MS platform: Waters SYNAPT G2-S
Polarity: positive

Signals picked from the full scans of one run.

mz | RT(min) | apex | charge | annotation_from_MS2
384.274 | 6.74 | 3.2e3 | - |
118.066 | 6.74 | 2.5e3 | - |
358.259 | 6.82 | 1.1e6 | 1 |
412.284 | 6.82 | 2.6e4 | 1 |
165.091 | 6.82 | 2.5e4 | - |
357.279 | 6.82 | 2.3e4 | - |
591.314 | 6.82 | 1.8e4 | 1 |
453.173 | 6.82 | 1.6e4 | - |
237.149 | 6.82 | 1.2e4 | - |
219.175 | 6.82 | 8.0e3 | - |
321.167 | 6.82 | 6.7e3 | - |
435.198 | 6.82 | 6.1e3 | - |
319.190 | 6.82 | 5.9e3 | - |
337.253 | 6.82 | 5.6e3 | - |
495.222 | 6.82 | 3.2e3 | - |
137.097 | 6.82 | 3.0e3 | - |
183.119 | 6.82 | 2.9e3 | - |
303.195 | 6.82 | 2.7e3 | - |
535.287 | 6.88 | 3.9e4 | - | C27H44NaO9+
257.227 | 6.88 | 2.8e4 | - |
317.251 | 6.88 | 1.5e4 | - |
179.143 | 6.88 | 1.4e4 | - |
161.133 | 6.88 | 1.3e4 | - |
137.133 | 6.88 | 1.2e4 | - |
432.311 | 6.88 | 9.5e3 | - |
441.209 | 6.88 | 8.0e3 | 1 |
283.242 | 6.88 | 5.0e3 | - |
119.086 | 6.88 | 3.5e3 | - |
619.309 | 6.88 | 3.5e3 | 1 |
339.268 | 6.88 | 2.8e3 | - |
355.209 | 6.88 | 2.7e3 | - |
467.152 | 6.94 | 1.8e5 | - |
414.300 | 6.94 | 5.5e4 | 1 |
261.110 | 6.94 | 1.9e4 | 1 |
369.152 | 6.94 | 1.9e4 | - |
251.128 | 6.94 | 1.6e4 | - |
415.194 | 6.94 | 1.1e4 | - |
485.235 | 6.94 | 6.4e3 | - |
355.172 | 6.94 | 3.9e3 | - |
369.191 | 6.94 | 3.0e3 | - |
255.211 | 7.02 | 5.7e4 | - |
431.243 | 7.02 | 5.1e4 | - |
489.245 | 7.02 | 3.4e4 | - |
340.248 | 7.02 | 2.4e4 | - |
273.221 | 7.02 | 1.7e4 | - |
437.214 | 7.02 | 1.6e4 | - |
393.152 | 7.02 | 1.2e4 | - |
449.177 | 7.02 | 6.2e3 | - |
251.164 | 7.02 | 5.6e3 | - |
479.225 | 7.02 | 5.1e3 | - |
382.259 | 7.02 | 5.0e3 | - |
145.101 | 7.02 | 4.6e3 | - |
449.253 | 7.02 | 3.5e3 | - |
199.148 | 7.02 | 3.3e3 | - |
233.154 | 7.02 | 2.6e3 | - |
300.159 | 7.02 | 2.5e3 | - |
353.246 | 7.08 | 4.5e3 | - |
663.335 | 7.08 | 3.7e3 | 1 |
325.162 | 7.08 | 3.5e3 | - |
163.149 | 7.08 | 3.4e3 | - |
589.297 | 7.08 | 3.1e3 | - |
555.309 | 7.16 | 5.6e4 | - |
189.164 | 7.16 | 3.9e3 | - |
203.180 | 7.16 | 3.5e3 | - |
384.274 | 7.16 | 2.9e3 | - |
250.178 | 7.16 | 2.7e3 | - |
289.178 | 7.16 | 2.6e3 | - |
430.295 | 7.22 | 1.5e4 | - |
355.263 | 7.22 | 1.4e4 | 1 |
342.264 | 7.22 | 1.1e4 | - |
234.625 | 7.22 | 1.1e4 | - |
373.273 | 7.22 | 5.3e3 | - |
257.226 | 7.22 | 4.7e3 | - |
707.361 | 7.22 | 3.0e3 | 1 |
446.288 | 7.22 | 2.5e3 | - |
513.266 | 7.30 | 2.0e4 | - |
279.232 | 7.30 | 5.9e3 | - |
591.314 | 7.30 | 2.9e3 | - |
283.242 | 7.30 | 2.7e3 | - |
395.168 | 7.36 | 5.3e3 | - |
485.268 | 7.36 | 4.2e3 | - |
271.188 | 7.36 | 3.0e3 | - |
751.387 | 7.36 | 2.7e3 | 1 |
419.204 | 7.41 | 3.5e3 | - |
237.149 | 7.49 | 1.0e4 | - |
405.224 | 7.49 | 2.8e3 | - |
449.250 | 7.55 | 6.6e3 | - |
209.118 | 7.63 | 6.7e3 | - |
350.254 | 7.69 | 2.9e3 | 1 |
268.264 | 7.88 | 1.3e4 | - |
139.988 | 7.96 | 2.8e3 | 1 |
337.105 | 8.02 | 7.4e4 | - |
307.188 | 8.02 | 2.9e3 | - |
149.060 | 8.02 | 2.8e3 | - |
359.240 | 8.15 | 1.0e4 | - |
332.331 | 8.23 | 1.9e4 | - |
241.177 | 8.23 | 2.7e3 | - |
289.154 | 8.43 | 2.3e4 | - |
235.170 | 8.43 | 8.1e3 | - |
365.136 | 8.56 | 8.9e4 | 1 |
335.220 | 8.62 | 5.4e3 | - |
269.209 | 8.62 | 3.5e3 | - |
335.126 | 8.70 | 2.1e4 | 1 |
351.099 | 8.70 | 6.4e3 | - |
361.235 | 8.70 | 3.9e3 | - |
279.193 | 8.70 | 3.5e3 | 1 |
291.229 | 8.70 | 2.5e3 | - |
301.141 | 8.76 | 7.1e4 | 1 |
228.232 | 8.95 | 2.6e3 | - |
331.224 | 9.03 | 1.4e4 | - |
313.214 | 9.03 | 9.6e3 | - |
419.276 | 9.03 | 6.8e3 | - |
368.425 | 9.09 | 2.5e3 | - |
309.203 | 9.17 | 3.0e3 | - |
297.240 | 9.22 | 2.2e4 | 1 |
341.266 | 9.22 | 9.3e3 | 1 |
473.344 | 9.28 | 1.1e4 | - |
429.318 | 9.28 | 7.7e3 | - |
517.370 | 9.28 | 5.9e3 | - |
385.293 | 9.28 | 4.7e3 | 1 |
144.102 | 9.42 | 4.0e3 | 1 |
184.889 | 9.42 | 3.0e3 | - |
311.256 | 9.50 | 4.8e4 | 1 |
355.282 | 9.50 | 1.4e4 | 1 |
170.097 | 9.50 | 6.6e3 | 1 |
337.235 | 9.56 | 2.7e4 | - |
229.141 | 9.63 | 4.7e3 | - |
325.271 | 9.75 | 2.0e4 | - |
369.298 | 9.83 | 3.7e3 | - |
215.126 | 9.83 | 3.3e3 | 1 |
217.105 | 9.88 | 5.9e3 | - |
413.323 | 9.88 | 3.8e3 | - |
457.351 | 9.88 | 3.5e3 | - |
311.127 | 9.96 | 2.6e3 | - |
550.627 | 10.02 | 4.2e3 | - |
166.084 | 10.02 | 2.6e3 | - |
393.298 | 10.62 | 1.8e4 | - |
413.266 | 10.62 | 1.7e4 | 1 |
429.240 | 10.62 | 3.1e3 | 1 |
441.298 | 11.08 | 5.6e3 | 1 |
610.183 | 12.19 | 6.7e3 | 1 |
553.389 | 12.40 | 1.5e4 | - |
173.079 | 12.65 | 1.1e4 | - |
685.435 | 12.78 | 6.1e3 | - |
124.087 | 13.19 | 9.1e3 | - |
118.087 | 13.32 | 5.9e3 | - |
194.118 | 13.32 | 5.7e3 | 1 |
230.140 | 13.32 | 5.2e3 | - |
140.069 | 13.32 | 4.6e3 | - |
130.959 | 13.44 | 3.0e3 | - |
131.931 | 13.52 | 3.7e3 | - |
113.964 | 13.66 | 1.6e4 | - |
141.959 | 13.71 | 3.4e3 | - |
137.988 | 13.79 | 1.1e4 | 1 |
126.972 | 13.79 | 2.7e3 | - |
190.934 | 13.85 | 5.7e3 | - |
130.967 | 13.85 | 2.5e3 | - |
